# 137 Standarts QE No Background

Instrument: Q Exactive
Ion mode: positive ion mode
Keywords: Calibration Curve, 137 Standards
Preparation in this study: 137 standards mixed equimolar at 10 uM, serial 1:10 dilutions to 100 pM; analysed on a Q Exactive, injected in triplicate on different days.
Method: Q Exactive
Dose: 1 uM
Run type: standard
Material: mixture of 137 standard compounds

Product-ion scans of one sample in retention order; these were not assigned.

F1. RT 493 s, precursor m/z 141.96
n|Product m/z|Int.
1|113.964|100
2|131.974|22
3|90.948|18
4|118.968|13
5|100.087|12
6|100.051|11
7|97.969|5
8|141.959|2

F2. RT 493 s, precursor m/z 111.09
n|Product m/z|Int.
1|88.005|100
2|111.092|45
3|97.010|41
4|79.000|3
5|106.015|2

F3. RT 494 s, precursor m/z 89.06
n|Product m/z|Int.
1|87.005|100
2|77.999|27

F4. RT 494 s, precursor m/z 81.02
n|Product m/z|Int.
1|81.018|100
2|79.055|8

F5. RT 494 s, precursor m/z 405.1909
n|Product m/z|Int.
1|405.192|100
2|344.100|14
3|149.926|3
4|389.804|3
5|115.107|3
6|322.249|3
7|77.055|3
8|189.934|3

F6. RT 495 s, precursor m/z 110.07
n|Product m/z|Int.
1|110.072|100
2|87.005|80
3|77.999|11
4|96.010|5
5|83.061|4
6|93.045|2
7|90.948|2

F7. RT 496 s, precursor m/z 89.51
n|Product m/z|Int.
1|87.005|100
2|77.999|24
3|75.497|6
4|87.506|3

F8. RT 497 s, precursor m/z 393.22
n|Product m/z|Int.
1|329.177|100
2|347.188|34
3|309.151|28
4|311.166|22
5|327.161|16
6|149.023|14
7|150.027|13
8|307.135|8
9|151.028|7
10|325.146|2

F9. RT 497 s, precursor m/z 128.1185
n|Product m/z|Int.
1|111.092|100
2|85.077|34
3|128.118|21
4|84.056|6
5|83.086|4
6|86.061|4
7|100.087|3
8|85.040|3

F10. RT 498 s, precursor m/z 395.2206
n|Product m/z|Int.
1|173.011|100
2|331.179|96
3|189.006|82
4|174.990|67
5|177.006|63
6|313.167|57
7|158.995|50
8|349.189|45
9|187.026|34
10|209.083|29
11|191.021|27
12|203.022|26
13|116.972|25
14|199.026|23
15|145.016|20
16|349.236|17
17|311.152|17
18|185.012|16
19|195.067|14
20|213.042|10
21|170.995|10
22|131.000|10
23|155.036|10
24|116.985|10
25|255.090|9
26|159.032|8
27|201.042|7
28|181.051|7
29|167.037|6
30|243.090|6
31|185.047|6
32|269.104|5
33|169.052|5
34|330.180|5
35|275.114|5
36|157.016|4

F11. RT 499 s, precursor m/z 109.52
n|Product m/z|Int.
1|87.005|100
2|77.999|22
3|96.010|8
4|86.007|4
5|85.007|4
6|83.061|4
7|90.948|3
8|93.045|3
9|81.071|2

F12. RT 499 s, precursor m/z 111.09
n|Product m/z|Int.
1|88.005|100
2|111.092|42
3|97.010|35
4|79.000|5

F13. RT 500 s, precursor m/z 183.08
n|Product m/z|Int.
1|105.034|100
2|113.964|65
3|155.975|35
4|183.080|28
5|141.959|22
6|177.956|20
7|131.974|12
8|159.969|12
9|102.948|9
10|137.964|9
11|132.959|9
12|159.946|9
13|114.949|5
14|97.969|5
15|90.948|3
16|84.938|2
17|112.088|2
18|96.938|2

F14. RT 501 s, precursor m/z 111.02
n|Product m/z|Int.
1|88.005|100
2|97.010|28
3|78.999|4
4|87.005|2
5|94.066|2

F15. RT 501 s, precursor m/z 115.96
n|Product m/z|Int.
1|92.949|100
2|93.037|27
3|75.027|10
4|88.077|6

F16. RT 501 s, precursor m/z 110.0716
n|Product m/z|Int.
1|110.072|100
2|87.005|65
3|77.999|10
4|96.010|6
5|83.061|4
6|93.045|3
7|90.948|2

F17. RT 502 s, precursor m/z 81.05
n|Product m/z|Int.
1|79.055|100

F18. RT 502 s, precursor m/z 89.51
n|Product m/z|Int.
1|87.005|100
2|77.999|24
3|75.497|5
4|87.506|3

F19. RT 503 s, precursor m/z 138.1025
n|Product m/z|Int.
1|138.102|100
2|97.076|27
3|121.076|26
4|96.081|13
5|95.061|12
6|83.061|10
7|114.959|9
8|111.092|9
9|120.056|5
10|80.050|5
11|96.056|5
12|82.066|4
13|110.072|3
14|98.084|3
15|96.088|3
16|88.971|3
17|79.092|2

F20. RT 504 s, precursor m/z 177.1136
n|Product m/z|Int.
1|149.023|100
2|177.113|61
3|95.061|9
4|109.001|7
5|100.959|5

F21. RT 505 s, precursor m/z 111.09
n|Product m/z|Int.
1|88.005|100
2|111.092|89
3|97.010|42
4|78.999|3
5|94.066|3
6|106.015|2

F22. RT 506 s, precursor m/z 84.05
n|Product m/z|Int.
1|84.045|100
2|84.064|19
3|84.081|3

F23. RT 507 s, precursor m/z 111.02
n|Product m/z|Int.
1|88.005|100
2|97.010|33
3|78.999|5
4|94.065|3
5|87.004|2

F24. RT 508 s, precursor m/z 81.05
n|Product m/z|Int.
1|79.055|100

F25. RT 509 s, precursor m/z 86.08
n|Product m/z|Int.
1|86.061|100
2|86.080|93
3|86.085|59
4|86.097|50
5|86.044|24
6|85.077|17
7|86.038|5

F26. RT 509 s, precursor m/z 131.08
n|Product m/z|Int.
1|88.005|100
2|97.010|36
3|87.005|20
4|85.077|18
5|115.964|17
6|113.964|9
7|78.999|6
8|116.972|3
9|131.082|2

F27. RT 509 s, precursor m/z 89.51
n|Product m/z|Int.
1|87.005|100
2|77.999|25
3|75.497|5
4|87.506|3

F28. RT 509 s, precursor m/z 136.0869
n|Product m/z|Int.
1|136.087|100
2|95.061|39
3|96.069|19
4|109.076|19
5|119.060|4
6|109.011|2
7|124.864|2
8|133.097|2
9|88.122|2

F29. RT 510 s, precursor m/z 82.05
n|Product m/z|Int.
1|82.053|100
2|82.066|68
3|82.049|27
4|81.045|7

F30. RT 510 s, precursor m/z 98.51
n|Product m/z|Int.
1|87.005|100
2|82.066|15
3|77.999|11
4|96.010|10
5|81.071|9
6|90.948|8
7|81.045|5

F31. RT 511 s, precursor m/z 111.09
n|Product m/z|Int.
1|111.092|100
2|88.005|55
3|97.010|26
4|94.066|4
5|78.999|3
6|83.061|2
7|84.081|2

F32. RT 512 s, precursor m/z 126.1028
n|Product m/z|Int.
1|126.103|100
2|109.076|43
3|85.077|27
4|86.084|9
5|82.066|9
6|83.061|7
7|84.081|6
8|84.056|6
9|96.081|5
10|99.092|5
11|98.072|4
12|81.045|4
13|112.063|2
14|111.080|2
15|85.040|2
16|111.055|2
17|97.077|2
18|84.069|1

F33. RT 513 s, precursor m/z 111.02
n|Product m/z|Int.
1|88.005|100
2|97.010|32
3|94.066|6
4|78.999|5
5|84.081|4
6|83.061|4
7|96.069|3
8|87.005|2

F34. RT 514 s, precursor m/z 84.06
n|Product m/z|Int.
1|84.045|100
2|84.064|23
3|84.056|18
4|84.081|3

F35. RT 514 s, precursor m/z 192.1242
n|Product m/z|Int.
1|192.125|100
2|151.098|47
3|110.072|30
4|150.103|27
5|175.098|20
6|112.087|20
7|109.076|11
8|111.079|10
9|149.082|10
10|138.102|8
11|124.087|7
12|165.113|6
13|134.071|6
14|166.067|5
15|98.072|4
16|93.861|4
17|93.994|4

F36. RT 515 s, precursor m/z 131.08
n|Product m/z|Int.
1|88.005|100
2|85.077|62
3|97.010|34
4|115.964|20
5|107.951|6
6|89.940|6
7|79.000|4

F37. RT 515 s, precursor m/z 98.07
n|Product m/z|Int.
1|98.072|100
2|87.005|49
3|81.045|15
4|77.999|12
5|90.948|5
6|81.071|1
7|96.010|1

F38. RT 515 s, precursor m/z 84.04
n|Product m/z|Int.
1|84.045|100
2|84.064|34
3|84.056|22
4|84.081|6

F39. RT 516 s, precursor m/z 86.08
n|Product m/z|Int.
1|86.080|100
2|86.061|97
3|86.084|51
4|86.097|38
5|86.044|27
6|85.077|18
7|86.073|13
8|86.038|4

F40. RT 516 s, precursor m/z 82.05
n|Product m/z|Int.
1|82.053|100
2|82.049|37
3|80.050|4
